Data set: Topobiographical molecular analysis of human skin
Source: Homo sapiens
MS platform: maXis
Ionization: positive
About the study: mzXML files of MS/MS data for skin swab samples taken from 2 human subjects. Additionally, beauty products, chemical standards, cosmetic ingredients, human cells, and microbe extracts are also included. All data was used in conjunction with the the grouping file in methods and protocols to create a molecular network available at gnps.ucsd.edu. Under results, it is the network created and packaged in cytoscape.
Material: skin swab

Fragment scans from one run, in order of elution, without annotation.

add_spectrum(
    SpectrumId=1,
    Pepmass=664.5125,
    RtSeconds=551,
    data=[(664.5087, 999), (656.4980, 213), (175.1323, 116), (173.1532, 94), (115.1103, 92), (233.1778, 86), (657.0008, 73), (656.0034, 64), (117.0912, 58), (269.7160, 58), (611.7653, 52), (662.4971, 52), (159.1372, 51), (310.3050, 51), (659.4736, 49), (174.1470, 47), (242.9315, 47), (298.7246, 47), (570.8705, 47), (269.1072, 45), (400.2575, 45), (505.3236, 45)]
)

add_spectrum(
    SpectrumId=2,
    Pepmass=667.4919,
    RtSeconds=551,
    data=[(664.5111, 999), (665.0098, 752), (665.5109, 521), (667.4871, 313), (117.0892, 136), (365.1315, 124), (233.1797, 104), (657.4948, 97), (173.1551, 95), (174.1545, 80), (232.1947, 75), (656.9973, 75), (115.1106, 73), (664.8284, 70), (343.2588, 65), (658.4642, 65), (447.2997, 63), (658.1335, 61), (186.1216, 58), (269.7204, 58), (145.1145, 56), (171.1355, 56)]
)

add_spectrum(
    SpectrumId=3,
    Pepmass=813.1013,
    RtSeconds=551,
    data=[(810.1147, 999), (810.6187, 695), (809.6129, 674), (813.0904, 510), (811.1136, 228), (115.1102, 169), (173.1523, 145), (174.1572, 138), (185.1340, 109), (811.5811, 104), (795.5378, 90), (233.1799, 88), (801.5916, 88), (289.2414, 83), (117.0875, 81), (802.1094, 81), (804.0983, 69), (214.1520, 66), (543.3777, 62), (809.1237, 57), (293.8991, 55), (338.1213, 55)]
)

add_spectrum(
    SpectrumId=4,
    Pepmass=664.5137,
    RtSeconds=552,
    data=[(664.5074, 999), (655.9925, 71), (656.4965, 65), (115.1102, 29), (173.1511, 28), (658.4727, 27), (117.0911, 26), (175.1277, 21), (233.1739, 19), (327.7625, 18), (656.9976, 17), (231.1932, 14), (214.1578, 13), (269.7120, 13), (298.7425, 12), (659.4706, 12), (662.5120, 12), (243.1744, 12), (498.8820, 12), (356.7865, 12)]
)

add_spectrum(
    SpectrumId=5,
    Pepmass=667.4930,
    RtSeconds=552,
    data=[(664.5104, 999), (667.4893, 654), (665.0098, 581), (665.5110, 334), (656.4964, 135), (655.9960, 132), (173.1532, 125), (115.1107, 92), (658.9778, 59), (443.8445, 43), (231.1926, 42), (298.7418, 42), (657.0037, 41), (505.3422, 40), (658.4626, 39), (175.1295, 37), (233.1739, 36), (117.0900, 35), (115.0745, 34), (347.2785, 33), (659.4794, 31), (99.0863, 30)]
)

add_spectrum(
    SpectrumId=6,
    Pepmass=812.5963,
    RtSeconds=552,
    data=[(810.1158, 999), (809.6147, 843), (812.5957, 654), (810.6193, 515), (173.1526, 205), (115.1098, 178), (117.0885, 109), (214.1588, 86), (801.5798, 72), (296.8959, 55), (298.7280, 55), (487.3197, 53), (118.0954, 51), (157.1246, 51), (243.1764, 51), (679.4498, 51), (805.7340, 49), (347.2802, 47), (656.5176, 47), (231.1869, 45), (360.7368, 45), (369.7874, 45)]
)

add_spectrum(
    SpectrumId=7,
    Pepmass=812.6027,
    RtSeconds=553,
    data=[(809.6129, 999), (810.1204, 862), (812.5937, 773), (810.6166, 507), (173.1526, 240), (115.1105, 154), (117.0876, 92), (231.1920, 84), (371.2396, 78), (233.1715, 70), (809.9412, 70), (811.0422, 70), (118.0950, 68), (174.1496, 64), (116.1147, 62), (801.0965, 57), (801.5901, 56), (145.1265, 45), (251.1750, 43), (270.7111, 41), (809.3219, 41), (175.1358, 40)]
)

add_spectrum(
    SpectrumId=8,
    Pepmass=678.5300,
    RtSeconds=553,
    data=[(678.5231, 999), (365.1317, 443), (337.1039, 222), (675.4710, 198), (366.1405, 194), (675.9759, 187), (347.2635, 171), (676.6597, 171), (115.1114, 144), (674.9791, 109), (109.0874, 101), (208.9155, 97), (117.0886, 93), (676.9234, 86), (107.9607, 82), (261.2146, 82), (267.8694, 82), (363.7906, 82), (673.5997, 82), (675.7962, 82), (223.1208, 78), (289.2347, 78)]
)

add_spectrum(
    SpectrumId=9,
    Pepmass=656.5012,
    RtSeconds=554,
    data=[(656.4970, 999), (173.1531, 639), (298.7409, 527), (233.1731, 404), (356.7812, 275), (117.0889, 265), (231.1936, 265), (115.1101, 247), (269.7164, 245), (272.1957, 169), (289.2368, 161), (175.1327, 156), (327.7602, 154), (347.2791, 144), (250.1979, 116), (405.3201, 116), (388.2846, 114), (241.2007, 111), (301.2074, 109), (357.2838, 109), (415.3212, 103), (243.1725, 101)]
)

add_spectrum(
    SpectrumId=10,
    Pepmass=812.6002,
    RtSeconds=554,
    data=[(810.1150, 999), (809.6140, 683), (812.5947, 642), (810.6155, 408), (173.1532, 202), (115.1103, 105), (117.0918, 101), (231.1949, 80), (233.1726, 68), (801.0999, 51), (369.2623, 50), (429.2711, 49), (232.1960, 46), (175.1329, 45), (801.5847, 42), (587.4156, 39), (809.0662, 39), (269.7164, 36), (427.2988, 36), (117.1188, 35), (174.1595, 35), (430.2786, 35)]
)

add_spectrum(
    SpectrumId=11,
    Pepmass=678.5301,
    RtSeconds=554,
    data=[(678.5247, 999), (365.1360, 339), (675.9844, 229), (337.1051, 176), (674.9784, 161), (675.4764, 146), (366.1388, 144), (670.5191, 138), (338.1156, 87), (677.0220, 72), (173.1478, 64), (301.2213, 64), (656.5028, 53), (320.7442, 51), (676.6634, 51), (543.6006, 49), (666.4492, 49), (221.0912, 47), (280.2524, 47), (342.7730, 47), (445.2534, 47), (522.3958, 47)]
)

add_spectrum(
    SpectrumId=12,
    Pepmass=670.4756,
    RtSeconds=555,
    data=[(667.4891, 999), (666.9876, 777), (667.9899, 442), (670.4678, 236), (668.4916, 227), (173.1528, 78), (115.1105, 48), (658.9730, 44), (658.4711, 33), (659.4811, 30), (429.2796, 28), (214.1520, 27), (666.5192, 27), (243.1695, 27), (272.1932, 27), (185.1343, 24), (371.2376, 22), (301.2149, 22), (231.1963, 21), (388.2753, 20)]
)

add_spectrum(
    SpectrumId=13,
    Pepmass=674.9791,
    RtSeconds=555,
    data=[(674.9722, 999), (671.4685, 480), (337.1042, 240), (365.1362, 222), (670.9661, 170), (666.4719, 161), (672.4930, 157), (670.0043, 153), (655.9996, 126), (671.9924, 122), (231.1919, 105), (411.6662, 105), (669.4594, 105), (165.1625, 100), (308.2877, 100), (657.4099, 100), (115.1092, 92), (640.4460, 92), (672.8073, 92), (231.0692, 87), (326.3157, 87), (333.2005, 87)]
)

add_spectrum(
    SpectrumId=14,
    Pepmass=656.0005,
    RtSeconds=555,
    data=[(655.9952, 999), (173.1526, 611), (231.1933, 303), (298.7398, 206), (269.7172, 195), (115.1111, 184), (327.7621, 174), (233.1733, 172), (117.0900, 147), (289.2326, 147), (270.2185, 122), (301.2132, 113), (272.1946, 94), (174.1571, 87), (347.2759, 86), (357.2844, 82), (386.8010, 79), (175.1312, 71), (336.7632, 71), (405.3163, 71), (232.1928, 63), (250.1964, 60)]
)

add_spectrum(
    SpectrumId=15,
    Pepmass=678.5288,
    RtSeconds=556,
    data=[(678.5241, 999), (365.1338, 128), (675.9701, 93), (674.9747, 84), (366.1369, 75), (173.1511, 72), (675.4736, 65), (337.1031, 58), (676.4778, 55), (656.0006, 34), (115.1106, 33), (309.2225, 30), (670.5073, 30), (670.0091, 27), (233.1620, 25), (676.1679, 24), (326.3022, 23), (107.9668, 22), (283.2840, 22), (661.6777, 21)]
)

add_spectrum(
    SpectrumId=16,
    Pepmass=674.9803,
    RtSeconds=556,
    data=[(674.9732, 999), (670.9721, 399), (365.1324, 298), (670.0065, 217), (671.4794, 170), (666.4642, 147), (671.9712, 147), (173.1527, 143), (271.1297, 143), (366.1377, 135), (115.1089, 124), (670.5034, 124), (672.0214, 97), (672.4930, 97), (672.4044, 93), (666.9686, 89), (118.0954, 85), (231.1846, 85), (278.2802, 85), (453.3484, 85), (620.3911, 85), (117.0861, 81)]
)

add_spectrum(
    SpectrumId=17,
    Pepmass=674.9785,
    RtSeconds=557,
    data=[(674.9763, 999), (671.4715, 247), (365.1317, 225), (670.9700, 135), (670.0145, 133), (670.5168, 113), (173.1527, 95), (338.2274, 80), (445.2574, 80), (666.4515, 71), (337.0996, 69), (666.9645, 66), (671.9822, 66), (231.1933, 64), (117.0884, 62), (115.0751, 55), (669.4541, 55), (115.1072, 47), (233.1769, 47), (672.4810, 47), (436.8815, 44), (540.9291, 44)]
)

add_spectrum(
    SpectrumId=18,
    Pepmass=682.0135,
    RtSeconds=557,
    data=[(679.0284, 999), (678.5254, 502), (679.5263, 413), (682.0060, 274), (680.0278, 180), (365.1352, 122), (678.4499, 86), (670.5126, 80), (337.1040, 70), (173.1529, 67), (117.0896, 66), (115.1099, 46), (673.0908, 39), (679.6346, 39), (149.1345, 34), (677.9711, 32), (656.9801, 31), (678.6164, 29), (243.1827, 28), (142.0699, 27), (215.1530, 27), (636.7958, 26)]
)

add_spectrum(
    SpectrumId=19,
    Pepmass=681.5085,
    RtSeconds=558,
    data=[(679.0292, 999), (678.5266, 763), (679.5290, 348), (681.5037, 266), (365.1338, 91), (173.1525, 83), (678.4528, 65), (678.9432, 65), (670.5334, 61), (117.0906, 60), (337.1007, 49), (670.0164, 48), (670.5045, 43), (367.1400, 40), (115.1114, 39), (677.9511, 39), (366.1360, 38), (656.5045, 31), (671.0158, 31), (233.1718, 26), (551.3326, 24), (677.4490, 24)]
)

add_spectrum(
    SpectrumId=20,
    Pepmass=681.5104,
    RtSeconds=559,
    data=[(678.5267, 999), (679.0289, 921), (679.5297, 531), (681.5056, 456), (173.1523, 102), (365.1375, 94), (337.1068, 80), (677.9504, 80), (678.4542, 76), (115.1101, 70), (671.0093, 63), (655.9922, 59), (678.9577, 55), (670.5139, 51), (231.1966, 47), (670.0032, 35), (117.0902, 31), (671.0487, 23), (678.7213, 23), (338.1055, 21), (366.1342, 20)]
)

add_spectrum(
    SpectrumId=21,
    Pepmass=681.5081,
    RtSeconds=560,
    data=[(678.5259, 999), (679.0246, 818), (679.5293, 409), (681.5045, 357), (365.1327, 121), (678.4554, 62), (677.9578, 57), (337.1052, 56), (677.4534, 53), (115.1120, 49), (670.5172, 39), (678.9520, 38), (670.0103, 33), (655.9913, 31), (117.0898, 29), (656.4859, 24), (366.1382, 23), (231.1991, 22), (233.1792, 22)]
)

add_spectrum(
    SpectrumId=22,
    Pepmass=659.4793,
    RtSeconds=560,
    data=[(655.9949, 999), (173.1524, 886), (656.4979, 730), (115.1106, 695), (231.1962, 414), (298.7399, 370), (657.0016, 362), (117.0901, 339), (269.7194, 246), (299.2440, 214), (243.1781, 204), (233.1736, 202), (175.1320, 190), (659.4800, 179), (289.2364, 173), (327.7605, 146), (301.2163, 145), (241.2012, 137), (270.2210, 131), (214.1532, 128), (159.1397, 125), (347.2740, 125)]
)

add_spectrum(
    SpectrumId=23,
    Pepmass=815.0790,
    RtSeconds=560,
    data=[(812.0922, 999), (812.5948, 837), (813.0974, 547), (815.0769, 434), (811.1140, 190), (173.1510, 144), (811.6230, 144), (810.6124, 67), (231.1913, 63), (115.1084, 60), (311.2142, 56), (429.2809, 49), (805.5428, 47), (369.2656, 46), (503.3660, 46), (803.1125, 44), (175.1302, 42), (249.0653, 42), (774.7729, 42), (811.5457, 42), (470.2069, 40), (251.1720, 39)]
)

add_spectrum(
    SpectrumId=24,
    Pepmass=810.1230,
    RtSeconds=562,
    data=[(810.1167, 999), (173.1508, 193), (115.1110, 129), (117.0899, 100), (231.1948, 81), (233.1726, 74), (801.1117, 69), (101.0944, 57), (175.1316, 46), (174.1530, 45), (802.0856, 41), (803.6234, 38), (808.3082, 38), (357.2780, 37), (463.3563, 37), (99.0749, 35), (298.7413, 33), (485.3347, 33), (572.1434, 33), (669.4647, 32), (670.9732, 32), (518.8652, 31)]
)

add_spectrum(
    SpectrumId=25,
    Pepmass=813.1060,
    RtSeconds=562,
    data=[(810.1111, 999), (809.6155, 743), (810.6138, 700), (813.0943, 675), (811.1133, 368), (173.1531, 223), (231.1944, 145), (117.0886, 138), (115.1092, 103), (174.1536, 64), (808.9357, 60), (175.1295, 57), (189.1469, 57), (365.1308, 54), (427.3051, 54), (284.8150, 49), (369.2570, 49), (371.2432, 43), (803.5332, 43), (270.2256, 41), (804.0800, 41), (807.1046, 41)]
)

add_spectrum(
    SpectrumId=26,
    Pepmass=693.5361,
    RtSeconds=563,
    data=[(693.5302, 999), (175.1345, 181), (691.4995, 151), (685.0245, 121), (173.1491, 114), (618.9896, 104), (115.1104, 94), (692.0009, 90), (691.4601, 87), (199.1746, 77), (272.2075, 77), (658.4946, 77), (669.5092, 77), (677.6644, 77), (371.2488, 74), (687.4634, 74), (688.4822, 74), (233.1738, 70), (633.1122, 70), (690.8665, 70), (171.1378, 67), (189.1469, 67)]
)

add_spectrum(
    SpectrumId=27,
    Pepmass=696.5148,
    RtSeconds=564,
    data=[(693.5328, 999), (694.0331, 852), (696.5097, 635), (694.5339, 469), (685.5191, 124), (117.0896, 109), (175.1334, 108), (115.1119, 95), (685.0111, 92), (173.1529, 86), (231.1946, 68), (269.7136, 59), (280.2584, 56), (269.8612, 53), (693.0312, 52), (686.0228, 48), (687.4834, 45), (337.1291, 40), (369.2640, 40), (267.9344, 37), (232.1893, 36), (299.2484, 36)]
)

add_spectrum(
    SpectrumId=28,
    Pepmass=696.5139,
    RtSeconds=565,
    data=[(694.0333, 999), (693.5297, 894), (696.5108, 495), (694.5341, 431), (173.1524, 128), (115.1103, 127), (685.0124, 93), (685.5178, 80), (117.0896, 58), (233.1731, 57), (298.7377, 48), (289.2357, 41), (686.0173, 39), (116.1170, 37), (687.9971, 35), (231.1958, 34), (175.1355, 33), (687.4926, 28), (269.7096, 26), (115.0752, 24), (327.7738, 24), (101.0913, 23)]
)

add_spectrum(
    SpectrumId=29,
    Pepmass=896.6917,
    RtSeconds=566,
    data=[(173.1555, 999), (115.1099, 575), (117.0932, 474), (231.1983, 262), (189.1473, 242), (307.2761, 232), (317.2642, 232), (175.1330, 222), (394.0057, 222), (97.0991, 212), (235.1336, 212), (387.2745, 212), (592.8442, 212), (735.4995, 212), (232.1978, 202), (365.1420, 202), (741.4913, 202), (815.0845, 202), (890.7226, 202), (102.0993, 192), (370.8131, 192), (593.9097, 192)]
)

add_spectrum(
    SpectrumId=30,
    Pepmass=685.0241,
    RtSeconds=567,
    data=[(685.0201, 999), (173.1503, 454), (269.7136, 212), (330.2396, 194), (233.1758, 187), (231.1962, 170), (270.2240, 170), (261.2017, 166), (298.7388, 149), (117.0861, 146), (115.1107, 142), (251.1908, 142), (357.2854, 139), (174.1613, 135), (301.2143, 121), (291.2140, 114), (359.2544, 114), (232.1959, 111), (302.2111, 108), (175.1291, 101), (141.1164, 94), (214.0823, 94)]
)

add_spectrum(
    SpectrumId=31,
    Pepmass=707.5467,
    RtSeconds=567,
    data=[(707.5462, 999), (365.1353, 362), (366.1350, 263), (703.9925, 237), (704.4888, 228), (704.9998, 161), (685.0067, 131), (705.4930, 120), (115.1089, 108), (269.7404, 88), (291.2273, 82), (439.1992, 82), (396.7928, 70), (704.2684, 70), (705.5511, 70), (117.0954, 67), (271.1758, 67), (374.7977, 67), (431.0954, 67), (303.1255, 64), (349.2559, 64), (661.8981, 64)]
)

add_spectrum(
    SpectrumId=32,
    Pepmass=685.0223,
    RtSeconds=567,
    data=[(685.0157, 999), (173.1518, 459), (231.1957, 385), (115.1106, 296), (298.7389, 212), (269.7178, 193), (327.7574, 173), (117.0898, 154), (289.2338, 127), (359.2496, 127), (356.7827, 112), (233.1738, 104), (272.1909, 97), (301.2192, 93), (386.3022, 85), (232.1963, 83), (175.1308, 82), (330.2371, 82), (359.7589, 82), (301.7189, 80), (241.2010, 78), (243.1784, 78)]
)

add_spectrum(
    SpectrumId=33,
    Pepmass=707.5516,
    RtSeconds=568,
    data=[(707.5436, 999), (704.4937, 246), (365.1324, 198), (703.9837, 163), (173.1508, 112), (704.9963, 112), (366.1348, 95), (705.9866, 66), (445.2524, 47), (360.9856, 46), (327.7532, 42), (700.0842, 41), (338.2195, 39), (369.7918, 39), (115.1127, 37), (696.9839, 37), (174.1581, 36), (366.9329, 36), (692.6290, 36), (696.5011, 36), (699.5272, 36), (700.0200, 36)]
)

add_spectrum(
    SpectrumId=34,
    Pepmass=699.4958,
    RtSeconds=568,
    data=[(696.5090, 999), (696.0061, 958), (697.0117, 642), (699.4893, 278), (697.5094, 219), (173.1513, 63), (115.1110, 56), (243.1734, 51), (687.4921, 28), (214.1528, 27), (687.9901, 26), (371.2321, 25), (688.4889, 24), (231.1948, 22), (695.5433, 22)]
)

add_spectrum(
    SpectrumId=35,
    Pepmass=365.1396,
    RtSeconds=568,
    data=[(163.0685, 999), (195.0020, 949), (243.0959, 749)]
)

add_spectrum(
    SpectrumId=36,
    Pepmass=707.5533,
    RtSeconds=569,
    data=[(707.5472, 999), (704.4973, 123), (704.9951, 96), (703.9946, 64), (365.1323, 55), (699.0270, 52), (705.5002, 50), (173.1518, 45), (115.1109, 30), (366.1398, 26), (117.0890, 25), (705.9985, 17), (699.5286, 16), (231.1966, 13), (369.7862, 12), (700.0300, 12), (367.1371, 11), (703.3977, 11), (233.1675, 11), (686.0190, 10), (702.7651, 10), (446.7099, 10)]
)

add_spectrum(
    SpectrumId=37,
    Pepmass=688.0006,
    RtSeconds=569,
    data=[(685.0189, 999), (685.5200, 914), (173.1525, 719), (686.0213, 611), (231.1935, 547), (115.1110, 336), (688.0009, 290), (269.7196, 261), (233.1750, 249), (175.1305, 217), (347.2811, 163), (270.2231, 161), (117.0895, 155), (298.7361, 153), (243.1771, 131), (299.2357, 131), (289.2358, 125), (272.1966, 113), (327.7602, 113), (415.3214, 109), (234.1694, 105), (330.7452, 105)]
)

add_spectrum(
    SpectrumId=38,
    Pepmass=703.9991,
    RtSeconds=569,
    data=[(703.9952, 999), (699.9925, 408), (365.1331, 373), (173.1488, 252), (700.4891, 194), (115.1109, 156), (366.1405, 131), (699.0291, 124), (174.0661, 90), (460.3217, 90), (685.0128, 90), (701.2006, 90), (117.0877, 86), (280.1839, 86), (700.9895, 86), (203.0602, 83), (700.8245, 83), (283.2841, 80), (358.9076, 76), (433.7411, 76), (174.1612, 73), (232.1946, 73)]
)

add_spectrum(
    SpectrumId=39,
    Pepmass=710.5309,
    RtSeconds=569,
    data=[(707.5451, 999), (708.0457, 933), (708.5480, 674), (710.5214, 358), (365.1307, 144), (707.4668, 118), (173.1528, 114), (706.9786, 105), (233.1742, 94), (117.0898, 88), (366.1420, 56), (699.5327, 56), (707.1570, 56), (708.2995, 55), (699.0333, 52), (115.1118, 49), (175.1291, 49), (605.7463, 49), (700.5111, 48), (289.2312, 46), (708.8052, 46), (203.1650, 39)]
)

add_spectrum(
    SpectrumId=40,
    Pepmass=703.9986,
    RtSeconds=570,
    data=[(703.9960, 999), (365.1357, 348), (700.5001, 343), (699.9944, 302), (173.1524, 267), (695.9894, 153), (700.9894, 127), (700.2131, 99), (133.0929, 86), (115.1112, 79), (366.1326, 71), (175.1330, 64), (701.5401, 64), (631.4195, 61), (638.6943, 61), (269.7538, 58), (579.8273, 58), (699.5182, 58), (701.4859, 58), (173.1940, 56), (245.2584, 56)]
)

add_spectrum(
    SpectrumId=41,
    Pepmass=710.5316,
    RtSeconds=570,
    data=[(707.5457, 999), (708.0471, 905), (710.5276, 440), (708.5472, 384), (365.1363, 155), (706.9795, 108), (115.1107, 89), (173.1552, 51), (699.5428, 50), (708.2359, 47), (700.0262, 40), (699.0273, 38), (215.1806, 33), (707.4762, 33), (289.2371, 32), (706.4742, 32), (706.9276, 30), (341.1849, 27), (423.3742, 27), (532.0237, 27), (708.7261, 26), (117.0938, 25)]
)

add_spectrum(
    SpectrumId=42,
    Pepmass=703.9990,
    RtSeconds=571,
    data=[(703.9934, 999), (700.4919, 437), (699.9836, 330), (365.1338, 258), (173.1512, 197), (701.5137, 181), (699.0298, 151), (101.0934, 118), (699.5075, 118), (174.1530, 112), (115.1126, 100), (117.0902, 97), (695.9858, 95), (700.9954, 92), (695.4736, 87), (231.1962, 82), (336.2802, 77), (699.6494, 72), (129.9850, 69), (700.8688, 66), (701.1384, 64), (116.1141, 61)]
)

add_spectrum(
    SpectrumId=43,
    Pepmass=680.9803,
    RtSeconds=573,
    data=[(365.1359, 999), (679.0092, 828), (173.1519, 816), (678.5061, 786), (298.7373, 721), (337.1051, 662), (115.1114, 473), (269.7193, 390), (680.9758, 331), (231.1939, 325), (366.1349, 325), (385.8051, 301), (289.2397, 296), (291.2156, 272), (117.0872, 266), (327.7576, 260), (233.1721, 219), (663.4382, 195), (669.9899, 189), (133.1044, 171), (192.1727, 160), (175.1290, 154)]
)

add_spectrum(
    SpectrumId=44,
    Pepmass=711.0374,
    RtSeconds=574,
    data=[(708.0455, 999), (708.5488, 775), (707.5460, 672), (709.0543, 372), (711.0315, 257), (365.1352, 128), (699.0279, 109), (707.4716, 103), (366.1374, 101), (233.1721, 98), (706.9713, 77), (700.0344, 75), (173.1581, 68), (116.1132, 58), (699.9598, 58), (175.1328, 56), (117.0910, 51), (699.5341, 51), (342.2765, 49), (362.2682, 49), (688.0099, 49), (702.3605, 49)]
)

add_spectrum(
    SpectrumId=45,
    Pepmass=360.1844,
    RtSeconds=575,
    data=[(163.0736, 999), (105.0332, 255), (107.9651, 213), (192.9393, 120), (164.0755, 106), (106.0316, 64), (123.9367, 61), (182.1530, 58), (276.9022, 58), (166.0193, 56), (191.9088, 40)]
)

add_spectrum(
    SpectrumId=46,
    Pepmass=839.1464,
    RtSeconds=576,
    data=[(839.1384, 999), (115.1092, 269), (289.2311, 242), (173.1508, 166), (115.0729, 116), (740.9818, 116), (698.9910, 112), (135.1012, 108), (407.2966, 103), (117.0894, 99), (226.9482, 99), (369.2562, 99), (444.0664, 99), (802.7792, 99), (837.5868, 99), (397.8863, 94), (633.7236, 94), (686.4795, 94), (186.1242, 90), (231.1908, 90), (293.9024, 90), (663.7250, 90)]
)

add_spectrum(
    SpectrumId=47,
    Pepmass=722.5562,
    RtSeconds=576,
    data=[(722.5515, 999), (714.5441, 122), (719.2770, 95), (337.1024, 88), (174.1555, 83), (299.2302, 67), (720.7769, 67), (173.1543, 65), (719.1623, 65), (234.1835, 63), (714.0486, 61), (381.1136, 59), (720.6011, 59), (232.1997, 56), (541.4011, 54), (715.5178, 54), (715.1797, 52), (719.5409, 52), (117.0907, 50), (134.1178, 50), (487.3245, 50), (719.7756, 50)]
)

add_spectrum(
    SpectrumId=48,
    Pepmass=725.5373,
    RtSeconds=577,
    data=[(722.5534, 999), (723.0524, 913), (725.5289, 656), (723.5570, 192), (115.1104, 181), (173.1535, 181), (117.0902, 154), (714.5476, 122), (716.5255, 100), (427.2998, 95), (231.1917, 78), (717.7767, 76), (118.0934, 65), (682.5115, 65), (723.4587, 65), (109.1020, 62), (335.1741, 62), (115.0730, 59), (174.1608, 59), (234.1743, 59), (299.2302, 59), (336.7703, 59)]
)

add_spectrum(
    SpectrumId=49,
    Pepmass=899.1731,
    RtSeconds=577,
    data=[(896.6793, 999), (897.1700, 909), (173.1511, 406), (117.0904, 287), (175.1310, 158), (347.2827, 126), (233.1749, 110), (289.2366, 110), (231.1959, 106), (231.1618, 97), (159.1416, 84), (174.1424, 84), (841.6638, 84), (99.0785, 81), (115.1080, 81), (340.7773, 81), (185.0952, 77), (291.2227, 77), (698.5137, 77), (185.1325, 71), (463.3711, 68), (624.4145, 64)]
)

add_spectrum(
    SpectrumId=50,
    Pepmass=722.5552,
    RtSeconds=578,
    data=[(722.5524, 999), (714.0426, 138), (173.1533, 73), (117.0903, 56), (115.1124, 53), (231.1926, 42), (716.5203, 40), (706.5053, 38), (719.5014, 36), (233.1715, 35), (289.2308, 34), (349.2527, 34), (642.6350, 31), (720.6316, 29), (157.1339, 28), (720.0698, 28), (261.2086, 26), (714.5492, 26), (720.2725, 26), (721.0139, 26), (99.0766, 24), (684.7371, 24)]
)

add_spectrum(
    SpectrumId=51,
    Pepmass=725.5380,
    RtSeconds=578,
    data=[(722.5503, 999), (723.0533, 837), (725.5303, 729), (723.5550, 556), (173.1549, 203), (714.5377, 173), (115.1116, 100), (722.7587, 65), (116.1126, 57), (117.0880, 54), (289.2420, 54), (175.1319, 52), (231.1898, 52), (714.0323, 51), (722.6779, 46), (425.3404, 43), (618.9424, 43), (715.0454, 43), (445.3336, 41), (720.4941, 41), (721.3206, 41), (722.0559, 41)]
)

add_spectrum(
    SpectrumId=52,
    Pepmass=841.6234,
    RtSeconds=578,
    data=[(839.1392, 999), (838.6345, 784), (841.6152, 784), (839.6379, 536), (173.1531, 260), (117.0917, 236), (233.1723, 187), (115.1077, 175), (485.3317, 101), (839.4512, 95), (834.3209, 80), (214.1495, 77), (405.3258, 77), (174.1478, 74), (356.7985, 74), (776.7009, 74), (702.8298, 70), (726.0199, 70), (839.3262, 70), (185.1386, 67), (289.2352, 67), (837.6607, 67)]
)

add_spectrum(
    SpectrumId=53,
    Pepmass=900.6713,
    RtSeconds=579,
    data=[(897.1774, 999), (899.1570, 893), (897.6742, 739), (898.1760, 476), (900.6586, 472), (896.6801, 374), (173.1521, 208), (108.0870, 179), (898.6732, 162), (289.2409, 123), (896.0850, 123), (429.2739, 115), (337.0958, 111), (157.0977, 106), (439.2587, 106), (279.1940, 102), (215.1634, 98), (174.1611, 94), (539.4426, 94), (157.1226, 89), (233.1735, 89), (283.2750, 89)]
)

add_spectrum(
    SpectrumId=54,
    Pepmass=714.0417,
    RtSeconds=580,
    data=[(714.0372, 999), (231.1927, 380), (233.1710, 308), (173.1526, 244), (357.2830, 204), (115.1090, 196), (298.7415, 192), (117.0893, 180), (175.1341, 172), (356.7772, 168), (289.2363, 136), (203.1682, 124), (349.2622, 116), (330.2388, 108), (269.7138, 104), (547.6304, 104), (301.2234, 100), (378.8621, 100), (482.3867, 100), (327.7510, 96), (405.3130, 96), (705.4939, 96)]
)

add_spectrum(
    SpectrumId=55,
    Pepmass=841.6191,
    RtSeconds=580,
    data=[(839.1407, 999), (838.6345, 671), (841.6161, 643), (839.6365, 472), (173.1517, 106), (175.1317, 81), (231.1969, 81), (117.0873, 79), (838.1569, 79), (839.7125, 77), (233.1702, 72), (717.5300, 70), (291.2073, 67), (764.0034, 67), (289.2325, 65), (371.2424, 65), (176.1396, 56), (233.1989, 56), (309.2347, 56), (375.1832, 56), (385.8052, 56), (115.1111, 54)]
)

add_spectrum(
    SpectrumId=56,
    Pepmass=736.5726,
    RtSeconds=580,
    data=[(736.5697, 999), (733.5183, 213), (733.0109, 180), (233.1762, 106), (734.0135, 106), (734.5189, 97), (730.2687, 90), (195.1429, 84), (117.0889, 81), (175.1319, 81), (280.1778, 77), (734.7941, 77), (159.1400, 74), (363.2453, 74), (668.8171, 74), (115.1098, 71), (209.1227, 71), (728.0192, 71), (734.5947, 71), (123.9392, 68), (260.9162, 68), (612.9176, 68)]
)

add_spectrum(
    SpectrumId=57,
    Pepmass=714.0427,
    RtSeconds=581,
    data=[(714.0378, 999), (173.1523, 519), (298.7388, 298), (269.7140, 268), (231.1951, 217), (117.0891, 213), (327.7583, 204), (328.2559, 191), (234.1755, 183), (357.7784, 174), (175.1343, 157), (299.2392, 157), (347.2815, 149), (269.7467, 140), (394.8117, 140), (217.0771, 132), (118.1040, 128), (405.3088, 119), (174.1469, 115), (328.7728, 115), (423.8290, 115), (233.1793, 111)]
)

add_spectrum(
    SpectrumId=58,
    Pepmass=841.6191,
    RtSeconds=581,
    data=[(839.1348, 999), (838.6356, 779), (841.6149, 619), (839.6332, 380), (173.1519, 283), (117.0911, 180), (231.1938, 173), (115.1072, 128), (830.1208, 108), (775.5579, 83), (337.1055, 80), (429.2754, 65), (370.8204, 63), (795.5344, 63), (691.9808, 60), (175.1511, 58), (485.3596, 58), (727.9960, 58), (838.8502, 58), (299.2470, 55), (369.8141, 55), (216.1641, 53)]
)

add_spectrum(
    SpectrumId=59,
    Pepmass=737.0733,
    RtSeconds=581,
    data=[(737.0653, 999), (735.4995, 270), (734.0178, 179), (173.1489, 160), (171.1400, 154), (734.5228, 135), (733.5104, 124), (735.5538, 102), (735.0129, 99), (255.1638, 74), (259.9146, 74), (116.1160, 72), (328.2647, 63), (728.5661, 63), (351.2313, 61), (386.7656, 61), (447.3043, 61), (717.5094, 61), (732.8321, 61), (289.2345, 58), (427.3098, 58), (504.3186, 58)]
)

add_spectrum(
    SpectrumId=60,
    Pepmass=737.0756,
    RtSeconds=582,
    data=[(737.0662, 999), (735.4921, 199), (115.1099, 196), (733.5171, 173), (734.0041, 134), (734.5093, 134), (173.1548, 119), (117.0890, 77), (542.1074, 54), (733.0098, 54), (700.7938, 52), (284.2480, 50), (174.1550, 48), (280.1866, 48), (502.6716, 48), (116.1115, 46), (206.1339, 46), (261.7122, 46), (308.3496, 46), (357.0411, 46), (496.3264, 46), (680.9001, 46)]
)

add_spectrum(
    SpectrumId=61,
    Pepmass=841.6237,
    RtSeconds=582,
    data=[(839.1318, 999), (838.6322, 859), (841.6144, 598), (839.6337, 448), (173.1506, 230), (115.1097, 129), (117.0910, 114), (231.1942, 90), (175.1265, 89), (233.1732, 74), (728.0002, 63), (174.1554, 62), (727.4935, 60), (830.6285, 55), (429.2824, 53), (838.8735, 53), (387.2734, 47), (830.1039, 47), (337.1013, 43), (837.5593, 43), (269.7168, 42), (545.3665, 42)]
)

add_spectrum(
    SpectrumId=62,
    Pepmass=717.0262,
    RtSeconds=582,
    data=[(714.5365, 999), (714.0361, 984), (173.1521, 455), (269.7197, 332), (231.1938, 282), (715.0466, 279), (117.0887, 254), (717.0163, 249), (356.7788, 166), (327.7570, 143), (243.1743, 128), (233.1720, 126), (115.1085, 121), (298.7393, 121), (159.1329, 118), (405.3110, 118), (336.7635, 116), (330.7269, 113), (289.2312, 108), (330.2337, 106), (175.1329, 98), (309.2354, 91)]
)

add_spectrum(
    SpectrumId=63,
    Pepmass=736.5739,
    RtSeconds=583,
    data=[(736.5652, 999), (733.0152, 221), (733.5153, 197), (734.0131, 194), (734.5176, 163), (735.0135, 111), (115.1100, 109), (231.1943, 89), (173.1523, 70), (117.0911, 63), (174.1534, 52), (233.1696, 52), (405.2643, 38), (369.2519, 37), (728.5544, 37), (214.1574, 36), (412.0444, 36), (235.9233, 34), (349.2700, 33), (414.8257, 33), (671.7694, 33), (291.2189, 31)]
)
